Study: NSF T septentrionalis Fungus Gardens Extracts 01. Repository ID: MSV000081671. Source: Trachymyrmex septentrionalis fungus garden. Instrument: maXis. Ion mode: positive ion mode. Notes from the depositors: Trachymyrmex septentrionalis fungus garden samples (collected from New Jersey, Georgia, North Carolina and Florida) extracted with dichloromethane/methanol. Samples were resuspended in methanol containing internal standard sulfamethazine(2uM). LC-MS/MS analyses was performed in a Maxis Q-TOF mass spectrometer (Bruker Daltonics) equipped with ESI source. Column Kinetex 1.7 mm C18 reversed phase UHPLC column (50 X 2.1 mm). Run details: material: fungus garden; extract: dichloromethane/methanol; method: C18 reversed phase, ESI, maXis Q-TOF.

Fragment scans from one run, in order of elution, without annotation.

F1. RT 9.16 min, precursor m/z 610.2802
m/z,Relative intensity
239.143,6.1
281.151,8.0
295.205,100.0
296.208,14.5
316.081,5.8
356.116,8.5
357.112,4.1
443.298,6.3
554.221,6.9
608.334,3.0
610.280,25.2

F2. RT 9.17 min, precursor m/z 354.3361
m/z,Relative intensity
170.153,8.9
184.167,6.7
198.186,13.0
199.150,3.2
199.963,6.3
200.965,3.8
205.197,4.4
212.201,13.1
215.960,3.4
226.234,3.8
228.048,13.1
238.249,4.2
240.224,3.2
246.078,3.3
247.239,7.5
268.257,4.2
270.192,3.7
270.271,7.4
273.245,3.4
282.277,10.4
296.298,8.0
298.153,3.7
310.312,5.6
310.344,5.5
311.304,3.4
312.323,3.3
352.357,77.8
354.339,100.0

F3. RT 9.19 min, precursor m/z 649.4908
m/z,Relative intensity
256.228,3.9
270.244,11.6
271.244,3.2
284.258,8.5
312.328,13.8
313.327,4.3
338.340,3.6
507.440,17.0
508.471,100.0
509.474,27.3
510.473,5.3
647.424,4.9

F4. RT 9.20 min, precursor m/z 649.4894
m/z,Relative intensity
240.231,3.0
256.228,8.7
270.243,14.4
284.258,13.7
312.327,25.0
313.330,6.1
338.337,5.7
507.440,44.4
508.472,100.0
509.475,31.6
510.480,5.0
586.409,3.8
590.407,6.3
591.388,3.3
646.429,9.5
647.431,10.5

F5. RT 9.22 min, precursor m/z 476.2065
m/z,Relative intensity
179.077,8.3
180.090,14.3
205.122,10.2
218.116,8.9
225.126,8.0
239.142,75.4
240.141,7.3
253.161,12.6
260.017,21.5
286.036,9.0
306.098,11.0
309.215,10.3
316.076,28.7
316.101,17.4
317.079,11.7
322.134,7.3
342.102,8.5
350.207,7.8
364.081,30.0
364.354,36.3
373.145,7.2
398.112,8.1
420.145,59.9
421.147,23.3
422.138,15.0
456.391,10.4
474.279,7.6
476.203,100.0

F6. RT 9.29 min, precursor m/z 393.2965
m/z,Relative intensity
167.859,6.0
199.157,7.6
215.071,5.0
222.139,5.6
226.159,4.9
227.197,8.8
239.961,8.8
251.154,4.7
271.982,2.8
281.169,26.8
284.298,6.8
289.218,3.8
309.215,7.0
324.233,4.4
332.240,8.3
354.198,6.2
375.364,3.1
393.297,100.0

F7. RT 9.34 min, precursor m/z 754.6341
m/z,Relative intensity
184.073,16.2
247.245,3.0
364.359,100.0
365.359,31.6
390.370,8.4
393.297,25.9
444.239,3.3
603.534,32.1
711.957,8.8
713.964,4.7
751.454,38.9
751.526,4.3
752.462,27.4

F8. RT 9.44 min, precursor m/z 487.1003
m/z,Relative intensity
167.993,76.0
179.994,30.8
187.149,13.8
198.186,14.9
200.142,10.9
206.154,12.4
208.995,11.7
209.078,11.2
210.005,11.2
222.005,17.3
227.066,22.2
242.188,14.8
265.059,15.6
292.122,13.0
302.105,11.5
303.188,25.2
320.115,100.0
321.120,23.8
321.249,11.7
322.105,20.9
322.142,10.0
323.242,10.1
336.091,9.9
370.273,10.1
374.194,13.7
377.192,37.8
412.312,11.1
485.407,12.1

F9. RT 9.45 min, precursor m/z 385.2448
m/z,Relative intensity
231.102,6.1
273.122,100.0
274.124,13.1
275.114,4.7
385.245,34.2

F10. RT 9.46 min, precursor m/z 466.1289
m/z,Relative intensity
178.057,14.8
179.092,14.0
185.110,12.3
189.162,13.8
195.059,17.2
204.112,14.8
204.175,13.8
229.190,14.3
230.111,12.9
253.035,12.2
260.199,16.8
261.917,12.3
286.142,15.9
298.169,14.8
299.144,14.5
300.143,14.3
300.268,13.2
337.203,15.9
361.066,16.8
362.066,21.6
364.082,12.2
373.103,13.2
380.264,14.0
392.314,15.4
397.267,12.2
413.814,19.5
464.349,100.0
464.426,17.0

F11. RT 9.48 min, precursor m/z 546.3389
m/z,Relative intensity
174.137,3.9
176.118,6.4
191.143,100.0
192.144,17.7
206.100,90.7
207.002,7.7
207.108,12.8
208.093,6.0
208.995,6.0
217.156,5.7
226.103,5.2
258.098,7.0
300.055,5.0
314.154,25.1
316.987,4.5
325.217,6.3
371.204,34.8
372.205,4.8
377.191,4.2
466.237,5.3
513.442,4.1
528.527,4.3
543.385,6.2
543.479,5.0
543.526,5.9
544.366,7.2
544.496,10.4
546.336,17.6

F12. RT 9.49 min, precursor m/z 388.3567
m/z,Relative intensity
167.996,23.8
182.056,11.2
187.153,11.0
189.161,9.6
194.151,13.8
201.040,10.3
209.107,10.6
210.188,8.5
212.958,9.2
238.214,10.5
247.148,7.3
249.016,8.5
257.208,10.0
259.985,13.2
273.006,9.7
284.299,28.7
291.269,12.2
320.291,11.7
322.304,12.0
327.170,12.3
329.162,13.2
343.313,7.3
355.222,11.6
370.256,13.9
375.253,8.2
383.176,10.3
386.248,11.2
388.360,100.0

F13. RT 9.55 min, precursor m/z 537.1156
m/z,Relative intensity
314.066,20.6
315.071,4.6
370.129,100.0
371.132,23.5
372.127,8.5

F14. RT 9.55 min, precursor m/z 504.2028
m/z,Relative intensity
177.087,6.5
191.140,18.0
192.153,8.2
197.123,5.8
227.184,4.8
251.049,100.0
251.148,4.8
252.048,20.5
253.051,7.3
267.143,5.0
277.033,5.2
279.259,5.3
281.159,6.8
314.064,22.4
323.219,5.8
330.102,15.8
339.228,5.6
342.044,5.3
355.163,5.7
356.118,19.7
372.063,6.1
375.203,5.0
377.177,6.1
406.167,4.7
421.176,4.8
448.137,20.4
501.337,4.9
504.205,37.0

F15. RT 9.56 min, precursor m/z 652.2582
m/z,Relative intensity
192.098,9.2
231.174,12.6
233.154,9.0
233.180,7.0
247.205,28.1
285.140,5.8
290.141,6.8
295.200,7.5
352.288,7.9
364.355,5.9
379.260,6.1
397.342,9.2
440.281,6.1
446.091,100.0
447.093,26.3
448.093,9.6
463.306,6.2
491.335,8.0
508.449,7.5
526.226,10.1
540.135,12.0
594.252,8.1
596.198,71.9
597.204,18.0
598.207,16.9
650.319,8.2
650.537,7.3
652.255,64.3

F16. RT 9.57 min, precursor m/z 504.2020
m/z,Relative intensity
175.111,11.4
191.142,21.4
192.143,6.5
196.116,3.7
204.186,4.2
210.068,3.7
251.047,100.0
252.048,24.4
253.048,4.6
279.078,3.9
297.047,4.5
297.279,3.8
298.038,5.0
300.992,4.0
309.225,3.7
314.067,24.7
330.099,14.5
331.100,7.8
334.269,3.7
340.137,4.0
343.068,4.2
356.113,13.7
368.186,3.7
377.192,11.1
448.137,12.6
487.430,3.9
502.426,7.4
504.202,30.2

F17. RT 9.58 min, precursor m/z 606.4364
m/z,Relative intensity
217.123,9.4
221.205,4.0
231.179,8.0
235.130,6.3
254.287,4.6
259.171,19.3
260.175,7.7
262.147,7.3
276.160,33.2
276.230,4.2
280.156,5.1
304.156,29.3
322.165,100.0
322.223,4.6
323.168,19.3
324.174,5.8
327.286,6.4
388.280,6.9
430.324,6.4
434.291,25.8
464.316,4.0
535.408,4.3
546.415,4.5
548.419,5.8
589.407,5.5
603.409,6.4
604.576,6.7
606.445,16.6

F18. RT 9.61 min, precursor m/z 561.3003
m/z,Relative intensity
177.162,16.2
233.154,6.7
241.117,5.4
247.205,25.3
248.207,7.1
251.047,82.1
252.051,11.2
259.245,16.6
261.223,12.1
277.205,5.8
278.174,12.2
282.283,13.2
295.208,100.0
296.212,10.1
297.204,8.8
310.306,32.5
312.235,10.3
360.325,7.9
361.322,5.6
377.188,26.5
378.186,16.6
391.244,5.6
394.310,34.6
395.320,13.3
397.165,5.4
503.329,18.2
545.425,5.1
558.477,6.5

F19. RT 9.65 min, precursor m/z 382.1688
m/z,Relative intensity
165.981,7.1
166.987,7.5
199.965,100.0
200.968,11.5
201.961,12.0

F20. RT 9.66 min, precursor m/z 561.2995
m/z,Relative intensity
181.103,3.7
197.134,12.5
211.147,3.3
219.211,3.7
224.206,3.7
247.204,6.9
251.046,16.9
261.223,4.4
268.219,5.5
277.200,4.6
278.245,3.1
282.280,10.4
295.209,100.0
296.213,14.4
297.212,3.1
310.306,8.2
312.231,5.8
313.241,6.2
360.326,16.3
366.376,6.6
377.187,12.3
378.188,3.1
394.315,59.3
395.316,5.9
396.321,3.1
508.173,3.4
558.512,3.6
559.400,5.5

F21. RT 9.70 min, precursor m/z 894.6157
m/z,Relative intensity
212.169,3.9
233.225,4.3
270.149,3.2
271.223,4.4
285.239,13.5
299.260,78.7
300.263,19.0
301.266,5.5
311.257,83.8
312.261,13.5
313.269,4.1
325.277,5.2
326.277,8.5
339.289,7.0
366.374,12.0
367.384,4.1
406.186,5.3
525.316,6.8
525.490,3.3
527.428,3.3
531.457,6.2
535.471,100.0
536.475,22.2
537.474,6.5
579.531,3.2
596.472,3.6
597.478,9.4
598.483,4.3

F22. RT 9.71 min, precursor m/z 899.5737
m/z,Relative intensity
199.976,2.2
219.173,2.0
285.245,5.6
286.246,1.8
293.175,1.6
299.256,4.3
300.258,3.7
311.260,4.4
312.260,2.9
360.327,1.5
366.374,11.4
367.383,3.4
406.185,1.5
441.294,1.6
454.345,1.5
531.456,1.7
532.460,2.3
533.475,3.5
534.565,1.5
535.465,1.7
536.478,4.5
537.484,1.6
605.238,2.3
645.345,3.8
646.346,2.6
657.335,1.8
897.692,3.4
899.571,100.0

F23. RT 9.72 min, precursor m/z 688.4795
m/z,Relative intensity
182.083,2.4
216.141,3.6
237.126,3.1
251.094,13.2
308.146,10.0
309.156,2.7
310.161,3.2
318.223,5.2
319.231,5.3
320.228,3.7
377.190,2.1
395.323,2.1
503.336,2.1
516.328,8.0
533.456,2.0
544.449,2.0
547.469,14.0
548.467,3.4
548.497,2.4
572.402,2.4
576.348,7.8
589.514,2.5
626.447,2.0
628.453,23.7
629.458,6.0
630.464,3.9
686.464,8.7
688.474,100.0

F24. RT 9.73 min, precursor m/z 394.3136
m/z,Relative intensity
177.164,18.1
181.162,8.1
184.175,8.4
196.165,5.7
197.127,6.4
209.204,5.7
213.200,6.4
219.220,10.3
223.205,7.2
226.217,8.5
247.238,6.2
254.248,6.2
268.260,7.3
275.272,23.2
293.284,12.5
294.292,11.6
304.188,9.8
310.219,14.3
310.314,25.0
311.317,11.6
312.063,6.3
326.191,7.0
354.369,7.1
364.062,7.0
391.372,9.1
392.215,7.8
392.291,6.4
392.391,100.0

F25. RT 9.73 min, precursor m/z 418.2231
m/z,Relative intensity
167.993,100.0
168.033,13.8
169.003,23.8
173.029,7.9
201.159,7.9
210.031,12.4
216.050,10.1
224.026,8.3
226.044,11.7
232.168,7.9
237.123,9.5
240.085,7.9
249.064,9.1
250.173,8.9
251.089,10.8
251.233,8.0
257.112,7.9
278.088,10.9
300.120,8.9
301.288,9.7
320.300,9.0
337.173,8.3
371.244,12.8
371.365,9.2
377.211,8.4
397.363,8.0
416.064,8.9
418.224,79.8

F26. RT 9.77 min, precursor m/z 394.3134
m/z,Relative intensity
205.197,3.9
217.162,3.4
224.207,3.1
226.220,3.3
241.233,3.0
275.275,6.6
293.281,6.6
310.310,23.1
311.315,8.9
392.388,100.0

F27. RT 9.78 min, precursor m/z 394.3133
m/z,Relative intensity
167.992,8.0
179.183,3.1
181.156,3.9
182.157,6.3
191.183,3.8
195.115,3.0
195.207,3.0
198.183,3.4
199.965,12.0
216.178,3.1
217.167,4.1
226.129,4.1
249.181,4.8
268.304,3.7
275.274,15.0
292.301,3.1
293.286,5.3
294.282,10.5
310.305,19.1
311.233,3.7
311.314,11.0
392.387,100.0

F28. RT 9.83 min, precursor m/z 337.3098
m/z,Relative intensity
210.142,3.6
224.126,4.3
245.224,4.7
256.262,100.0
257.266,26.4

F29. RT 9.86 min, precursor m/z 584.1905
m/z,Relative intensity
184.098,10.3
185.101,8.5
222.221,5.5
245.110,30.4
246.119,6.1
282.189,30.5
282.275,3.2
283.196,6.4
294.205,3.3
325.277,4.0
335.125,42.3
336.127,7.1
337.140,3.5
362.277,3.6
417.202,100.0
418.208,35.2
419.206,12.7
471.329,6.6
502.273,11.9
566.456,43.1
567.460,11.7
568.331,3.9
568.470,5.3
581.406,4.1
581.461,3.7
581.580,4.6
582.369,3.9
582.569,5.3

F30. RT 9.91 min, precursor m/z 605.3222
m/z,Relative intensity
170.970,56.2
170.998,6.2
181.044,100.0
182.050,3.8
194.928,8.3
205.132,3.7
211.148,5.1
213.017,36.0
215.011,4.4
226.095,4.0
280.268,5.0
297.275,3.7
304.130,3.7
319.269,4.3
322.143,3.8
324.137,3.8
354.111,3.6
355.120,6.2
396.143,3.5
437.196,3.6
557.325,3.6
586.465,4.6
602.429,5.6
602.515,6.1
602.567,10.0
603.441,12.3
603.489,10.4
603.553,5.7

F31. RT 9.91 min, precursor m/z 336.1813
m/z,Relative intensity
167.994,50.5
169.000,5.1
170.996,3.8
225.127,3.8
238.257,5.2
256.264,100.0
257.267,8.3
297.288,3.6
334.079,3.3
334.254,11.7
334.304,6.5
336.179,3.3

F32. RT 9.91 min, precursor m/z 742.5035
m/z,Relative intensity
175.148,4.1
183.118,4.9
201.053,4.8
201.163,4.3
227.181,5.1
241.089,6.6
253.086,13.8
265.088,12.0
266.096,4.3
267.102,14.4
277.089,6.4
279.118,6.4
279.269,5.9
280.153,4.0
291.101,5.3
295.096,4.5
319.134,4.6
333.148,4.8
335.135,4.2
549.482,4.9
603.535,100.0
604.536,34.7
605.538,5.7
707.472,5.7
738.631,7.6
739.629,12.5
740.631,7.1
742.502,29.2

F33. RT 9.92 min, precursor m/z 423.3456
m/z,Relative intensity
167.995,4.1
185.131,4.2
188.106,4.4
198.124,8.4
205.154,7.2
216.182,5.2
217.203,5.0
237.175,4.4
249.226,4.5
251.037,4.9
254.098,4.5
268.157,6.1
292.061,4.2
294.067,6.0
296.239,5.2
297.253,6.3
299.151,4.1
338.250,19.3
339.249,16.9
366.382,5.1
376.278,4.7
395.410,4.2
404.239,4.1
408.278,5.7
420.325,5.5
421.331,38.3
421.388,5.2
423.342,100.0

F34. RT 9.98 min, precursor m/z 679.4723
m/z,Relative intensity
173.062,5.6
187.077,8.0
201.165,6.7
209.098,5.6
224.082,6.3
225.090,24.4
227.111,4.9
237.222,5.1
251.108,18.7
252.110,5.2
263.112,4.7
279.138,6.3
299.259,4.6
335.200,13.5
391.259,9.1
439.206,5.6
453.222,10.8
465.331,11.1
466.334,5.0
521.459,4.9
535.473,100.0
536.475,48.1
537.481,10.0
551.337,10.7
565.331,5.3
595.473,4.9
677.482,9.9
679.477,9.7

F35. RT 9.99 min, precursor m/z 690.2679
m/z,Relative intensity
199.145,9.7
209.142,10.1
213.054,9.4
247.034,9.6
274.217,14.5
295.124,52.6
296.130,9.2
297.145,12.7
311.254,11.7
313.272,22.9
329.114,100.0
330.122,21.0
331.112,10.2
357.297,18.2
388.262,9.4
407.222,10.3
409.224,12.4
423.190,15.7
441.206,31.9
442.213,9.0
491.307,11.0
522.193,20.7
523.284,49.3
524.274,15.9
547.474,35.7
548.479,14.7
687.563,14.8
688.577,10.9

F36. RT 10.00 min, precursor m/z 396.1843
m/z,Relative intensity
165.977,4.1
166.985,5.7
199.966,100.0
200.966,9.3
201.962,9.8
394.347,38.9

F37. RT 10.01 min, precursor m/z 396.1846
m/z,Relative intensity
165.978,5.5
166.986,4.5
199.965,100.0
200.967,6.6
201.964,10.1
394.347,10.3

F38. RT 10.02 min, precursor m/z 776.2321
m/z,Relative intensity
223.064,18.3
225.041,12.9
266.999,9.4
281.051,15.3
285.008,16.6
299.062,42.8
300.062,18.6
301.061,6.6
303.025,6.3
341.018,18.4
342.022,6.0
355.070,100.0
356.071,39.3
357.067,19.1
359.030,31.2
360.027,13.4
361.030,9.1
371.101,16.9
372.101,10.0
373.080,5.1
429.088,15.5
430.090,8.9
453.219,5.5
579.356,8.7
593.373,17.0
693.993,20.7
719.519,18.7
720.521,7.9

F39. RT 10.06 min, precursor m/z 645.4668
m/z,Relative intensity
185.131,31.5
187.074,95.8
187.149,32.8
201.162,38.1
203.180,36.3
211.072,33.7
215.183,58.3
225.090,77.8
227.108,72.5
228.110,33.9
243.218,31.9
255.209,63.9
257.234,28.4
265.124,34.4
295.233,36.8
297.252,52.7
319.166,60.8
320.172,44.1
325.299,32.2
332.176,35.0
335.194,30.2
339.303,54.8
362.344,38.6
364.352,31.1
365.359,28.6
377.192,35.2
480.200,27.7
645.468,100.0

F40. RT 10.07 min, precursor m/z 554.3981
m/z,Relative intensity
191.143,32.6
192.147,5.0
243.233,1.0
282.280,1.3
285.242,2.2
299.261,2.6
327.287,1.1
472.323,6.6
473.323,2.5
497.339,1.0
552.454,1.6
552.548,1.5
554.399,100.0

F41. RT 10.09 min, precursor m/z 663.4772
m/z,Relative intensity
187.075,36.3
187.152,14.2
203.180,13.7
211.073,17.2
225.090,56.2
227.107,52.1
237.126,16.6
237.221,13.9
239.110,13.1
251.108,23.9
319.167,60.0
327.076,21.5
333.285,34.7
351.300,100.0
352.284,57.6
353.095,21.1
353.286,15.7
369.312,92.6
370.125,13.8
370.316,19.9
387.322,42.1
411.354,15.2
457.157,32.2
521.452,28.1
552.364,14.1
557.276,15.6
563.506,14.0
583.301,17.2

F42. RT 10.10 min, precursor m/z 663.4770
m/z,Relative intensity
187.076,23.1
193.122,10.6
201.163,20.4
211.188,10.6
219.173,14.5
225.091,32.2
226.094,14.3
227.107,15.7
237.219,16.4
239.104,13.2
251.106,38.5
257.227,46.8
303.231,29.6
305.143,13.9
317.194,11.2
319.168,27.6
333.290,35.2
351.298,100.0
352.283,31.3
369.312,70.9
370.313,24.8
387.324,15.5
411.362,18.1
492.330,12.0
509.457,12.6
521.459,26.4
552.350,29.1
553.362,23.0

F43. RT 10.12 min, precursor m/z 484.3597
m/z,Relative intensity
205.092,10.2
207.116,20.3
208.119,9.8
220.112,100.0
241.101,10.9
246.191,20.0
256.265,11.0
257.196,11.3
259.203,16.4
265.050,11.5
312.224,18.6
313.234,10.6
327.256,13.7
328.264,12.6
341.315,9.9
343.172,9.8
356.115,20.5
371.344,10.3
402.245,10.4
441.205,10.4
464.395,96.2
465.394,61.5
466.393,9.8
481.448,14.8
481.518,18.7
482.342,9.7
482.394,11.5
482.471,16.3

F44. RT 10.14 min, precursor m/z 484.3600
m/z,Relative intensity
201.173,6.6
204.082,5.5
205.099,11.3
207.117,34.9
208.126,6.1
220.111,100.0
221.048,6.8
221.113,39.3
222.118,12.7
233.151,5.7
241.103,6.3
247.260,10.0
248.108,6.3
260.944,5.7
262.104,5.6
274.088,6.3
283.824,7.5
286.223,11.0
303.163,6.6
316.165,6.5
401.261,7.1
409.329,10.5
418.413,6.0
443.350,5.8
464.385,11.8
465.396,9.3
482.468,22.7
484.362,11.8

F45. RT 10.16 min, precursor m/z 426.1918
m/z,Relative intensity
187.116,15.2
201.161,9.2
203.109,9.4
203.142,18.2
221.169,8.8
250.015,11.1
256.127,9.5
260.202,8.4
288.078,9.2
300.048,19.5
314.066,53.4
314.184,14.0
315.071,15.7
343.275,9.0
356.114,100.0
357.105,9.3
357.137,11.3
367.252,10.0
368.257,16.4
369.264,13.1
370.123,32.7
371.133,20.8
381.053,8.3
409.396,8.4
420.115,14.3
424.323,52.4
424.446,9.1
426.193,56.2

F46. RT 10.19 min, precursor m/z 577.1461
m/z,Relative intensity
187.111,30.7
188.115,3.5
201.163,3.1
215.180,8.2
229.158,4.6
243.174,23.7
244.178,5.0
261.130,5.1
354.096,12.2
355.098,3.7
382.168,5.0
410.160,100.0
411.164,28.0
412.157,9.4
577.148,7.8

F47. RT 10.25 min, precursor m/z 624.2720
m/z,Relative intensity
193.045,15.4
211.058,9.5
224.156,9.9
233.041,8.0
248.251,7.3
251.050,8.1
287.141,8.4
290.108,7.1
300.054,7.7
305.078,6.8
310.309,9.3
311.321,13.9
338.342,9.6
339.235,7.7
361.135,25.2
362.149,8.0
401.224,13.9
402.235,6.7
440.201,8.1
512.142,23.3
565.338,33.8
568.206,60.3
569.205,20.4
569.234,14.8
570.210,9.4
574.604,7.7
622.023,32.9
624.274,100.0

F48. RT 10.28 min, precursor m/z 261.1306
m/z,Relative intensity
184.099,22.9
233.199,9.4
261.133,100.0

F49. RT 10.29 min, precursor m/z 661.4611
m/z,Relative intensity
171.081,17.9
185.147,27.4
187.074,58.1
189.168,16.8
191.142,17.2
201.162,27.0
212.115,18.5
215.050,41.9
216.048,18.4
223.111,19.9
225.087,51.4
226.092,19.0
227.108,25.8
227.181,16.8
237.219,16.9
238.098,17.3
239.108,18.3
251.106,100.0
252.115,26.7
265.124,26.0
273.126,20.7
307.165,18.3
309.083,22.2
319.169,73.5
346.249,19.1
351.303,57.3
369.308,35.4
411.354,39.7

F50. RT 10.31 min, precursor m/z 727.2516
m/z,Relative intensity
294.136,3.8
356.114,7.9
560.265,100.0
561.269,35.1
562.265,14.7

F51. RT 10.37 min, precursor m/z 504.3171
m/z,Relative intensity
167.995,18.1
168.991,6.0
220.167,6.3
229.194,5.8
236.190,6.5
242.286,37.0
251.043,5.6
254.246,5.2
263.031,6.2
268.265,5.4
268.297,14.7
316.200,6.2
336.317,5.3
338.340,47.5
339.349,14.9
366.375,6.2
376.211,94.3
377.216,36.2
378.212,17.2
387.354,5.8
403.230,8.1
404.207,100.0
405.209,62.5
406.203,25.3
437.389,5.9
460.387,6.2
502.436,9.0
502.491,12.2
